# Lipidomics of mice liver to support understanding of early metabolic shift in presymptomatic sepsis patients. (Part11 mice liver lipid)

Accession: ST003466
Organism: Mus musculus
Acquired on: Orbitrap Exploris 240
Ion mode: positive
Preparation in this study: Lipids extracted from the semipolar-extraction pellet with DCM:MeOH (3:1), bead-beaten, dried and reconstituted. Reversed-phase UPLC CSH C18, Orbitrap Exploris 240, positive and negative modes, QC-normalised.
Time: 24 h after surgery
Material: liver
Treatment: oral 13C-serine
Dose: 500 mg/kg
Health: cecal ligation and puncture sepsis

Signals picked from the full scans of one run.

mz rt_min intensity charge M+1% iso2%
782.504 10.91 3.5e5 1 48 22
789.522 10.91 2.5e5 - - -
918.473 10.91 1.9e5 - - -
203.086 10.91 1.6e5 - - -
902.586 10.91 1.3e5 1 53 -
642.507 10.91 1.2e5 - - -
387.215 10.91 1.1e5 - - -
850.571 10.92 3.4e5 1 55 22
858.597 10.92 3.0e5 1 57 22
817.644 10.92 2.6e5 - - -
896.569 10.92 2.3e5 1 57 -
1044.204 10.92 2.3e5 1 86 -
804.492 10.92 2.1e5 1 48 -
794.607 10.93 4.9e5 1 47 -
1488.100 10.93 2.5e5 - - -
902.447 10.93 1.2e5 - - -
818.478 10.93 1.2e5 - - -
771.571 10.96 3.4e5 1 37 -
840.636 10.97 1.2e5 - - -
752.559 10.98 8.2e5 1 50 14
776.559 10.99 1.0e6 1 47 17
670.188 11.06 1.3e5 1 65 -
1047.203 11.13 1.3e5 1 60 28
232.928 11.16 1.5e5 - - -
1046.202 11.18 1.9e5 - - -
800.617 11.20 1.2e6 - - -
806.569 11.20 3.8e5 1 59 -
801.620 11.24 6.3e5 1 31 7
540.453 11.26 2.9e5 1 48 -
778.577 11.27 1.8e5 - - -
862.252 11.36 1.8e5 1 70 60
834.220 11.40 1.2e6 1 74 64
282.905 11.41 3.3e5 - - -
712.289 11.42 1.3e5 1 62 41
772.621 11.50 1.5e5 - - -
796.621 11.54 4.0e5 1 52 15
714.603 11.54 2.1e5 1 51 22
862.632 11.55 1.1e5 1 70 -
700.588 11.56 6.2e5 1 50 14
688.580 11.57 2.2e5 1 30 -
782.569 11.60 6.5e5 1 53 -
220.935 11.63 1.5e5 - - -
794.569 11.72 6.2e5 1 55 25
1046.203 11.73 1.4e5 - - -
822.597 11.73 1.2e5 1 58 -
1044.203 11.74 1.6e5 - - -
792.551 11.74 1.5e5 1 56 -
1045.204 11.77 1.5e5 - - -
689.512 11.80 6.5e5 1 49 -
705.486 11.81 4.8e5 - - -
712.588 11.81 3.0e5 1 55 -
726.603 11.82 1.2e5 1 50 -
684.556 11.83 8.8e5 1 47 -
706.489 11.84 2.5e5 1 41 -
752.559 11.92 9.1e5 1 51 13
785.653 12.01 1.3e6 1 59 31
862.632 12.01 1.0e6 1 55 25
778.577 12.01 1.8e5 1 47 -
759.637 12.02 1.2e6 1 58 28
772.621 12.03 6.6e5 1 54 17
762.645 12.04 1.2e5 1 23 -
984.237 12.05 3.1e5 - - -
782.570 12.07 7.7e5 1 53 28
1012.267 12.07 1.3e5 1 95 86
985.237 12.08 3.1e5 1 82 55
1044.204 12.20 1.6e5 1 100 92
740.266 12.22 1.2e5 1 75 -
541.463 12.25 1.2e5 - - -
865.650 12.27 1.3e5 - - -
728.560 12.44 1.7e5 - - -
833.650 12.47 1.2e5 - - -
523.451 12.48 2.6e5 1 39 -
908.558 12.48 1.3e5 1 63 -
595.470 12.49 3.3e5 1 47 -
350.892 12.50 2.9e5 - - -
948.361 12.50 1.9e5 - - -
826.573 12.50 1.6e5 1 47 -
413.785 12.50 1.5e5 - - -
872.569 12.52 3.1e5 1 50 23
950.359 12.52 2.2e5 1 64 -
878.586 12.52 1.6e5 - - -
617.514 12.52 1.2e5 1 46 -
662.572 12.53 8.3e5 1 50 -
676.588 12.53 4.0e5 1 53 -
949.362 12.53 2.1e5 - - -
786.656 12.53 1.5e5 1 37 -
810.599 12.54 1.3e6 - - -
920.330 12.54 2.9e5 1 71 73
758.570 12.54 2.6e5 - - -
203.086 12.54 1.9e5 - - -
933.324 12.54 1.4e5 1 80 67
202.078 12.55 9.6e5 1 11 -
941.559 12.55 1.4e5 - - -
785.653 12.57 2.7e5 - - -
811.602 12.58 6.2e5 - - -
826.632 12.58 1.7e5 1 64 -
418.880 12.58 1.5e5 - - -
940.556 12.58 1.4e5 - - -
909.238 12.59 2.7e5 - - -
911.237 12.60 1.4e5 1 70 37
908.238 12.64 3.3e5 - - -
910.238 12.64 2.6e5 - - -
686.572 12.65 1.3e5 1 50 -
1040.300 12.73 2.4e5 1 92 85
1012.268 12.73 1.9e5 - - -
798.593 12.73 1.3e5 - - -
665.511 12.76 3.9e5 - - -
796.585 12.77 5.6e5 1 56 -
681.485 12.77 3.7e5 1 40 -
688.587 12.77 2.1e5 1 59 -
1014.266 12.77 1.9e5 - - -
660.556 12.78 5.4e5 1 51 -
718.295 12.79 3.6e5 1 34 -
666.514 12.84 2.0e5 - - -
226.891 12.84 1.3e5 - - -
639.640 12.87 1.3e5 - - -
566.551 12.88 4.5e5 1 50 -
820.584 12.88 1.7e5 1 61 -
588.533 12.89 2.4e5 1 50 -
548.540 12.89 2.4e5 1 46 -
838.632 12.90 1.0e6 1 59 -
731.578 13.03 1.1e5 - - -
1040.300 13.04 1.8e5 1 87 -
865.651 13.04 1.6e5 1 35 -
984.236 13.05 5.8e5 - - -
1012.268 13.05 2.3e5 1 89 88
817.646 13.05 1.2e5 - - -
986.236 13.06 5.4e5 - - -
988.234 13.06 2.3e5 - - -
820.601 13.06 1.3e5 - - -
672.411 13.06 1.1e5 - - -
730.575 13.07 2.8e5 - - -
1044.204 13.07 1.7e5 1 93 -
864.647 13.08 3.1e5 - - -
909.240 13.08 1.2e5 - - -
745.455 13.09 2.5e5 - - -
753.561 13.09 2.0e5 - - -
894.999 13.09 1.6e5 - - -
775.065 13.09 1.3e5 - - -
335.279 13.09 1.3e5 - - -
520.333 13.09 1.2e5 - - -
695.019 13.09 1.2e5 - - -
666.603 13.10 7.0e5 1 48 -
593.514 13.10 3.9e5 1 52 -
733.542 13.10 2.1e5 - - -
890.652 13.10 1.6e5 - - -
846.433 13.10 1.5e5 - - -
617.469 13.10 1.3e5 - - -
575.503 13.11 7.3e5 1 47 -
313.274 13.11 5.6e5 1 27 -
677.466 13.11 4.5e5 1 55 -
337.274 13.11 4.4e5 1 24 -
683.483 13.11 2.2e5 - - -
805.590 13.11 2.0e5 - - -
701.858 13.11 1.8e5 - - -
892.542 13.11 1.8e5 - - -
286.225 13.11 1.1e5 - - -
558.422 13.12 2.1e5 - - -
818.595 13.12 1.7e5 - - -
1039.023 13.12 1.6e5 - - -
673.455 13.12 1.6e5 - - -
665.502 13.12 1.5e5 - - -
667.177 13.13 5.7e5 1 66 -
777.072 13.13 2.5e5 - - -
763.313 13.13 2.4e5 - - -
710.395 13.13 2.1e5 - - -
1006.721 13.13 1.4e5 - - -
774.567 13.15 5.6e5 - - -
757.226 13.15 4.5e5 - - -
758.226 13.15 4.4e5 - - -
1067.792 13.15 3.1e5 - - -
739.548 13.16 4.7e5 - - -
765.061 13.17 7.4e5 - - -
778.576 13.17 7.4e5 - - -
763.563 13.17 6.9e5 - - -
787.668 13.17 6.8e5 1 74 -
724.534 13.17 6.7e5 - - -
736.042 13.17 6.2e5 - - -
438.379 13.17 4.7e5 - - -
841.653 13.17 4.7e5 - - -
727.383 13.17 4.4e5 - - -
807.593 13.17 4.2e5 - - -
817.938 13.17 3.9e5 - - -
782.860 13.17 3.4e5 - - -
556.442 13.17 3.4e5 - - -
743.046 13.17 3.3e5 - - -
496.421 13.17 3.1e5 - - -
533.280 13.17 2.4e5 - - -
745.548 13.18 8.8e5 - - -
203.086 13.18 8.8e5 - - -
777.823 13.18 8.1e5 - - -
1082.555 13.18 8.1e5 - - -
765.315 13.18 7.9e5 - - -
759.233 13.18 7.5e5 - - -
777.947 13.18 7.0e5 - - -
766.567 13.18 6.9e5 - - -
1099.320 13.18 6.8e5 - - -
791.082 13.18 6.4e5 2 93 -
1095.237 13.18 6.3e5 1 76 -
687.506 13.18 6.2e5 - - -
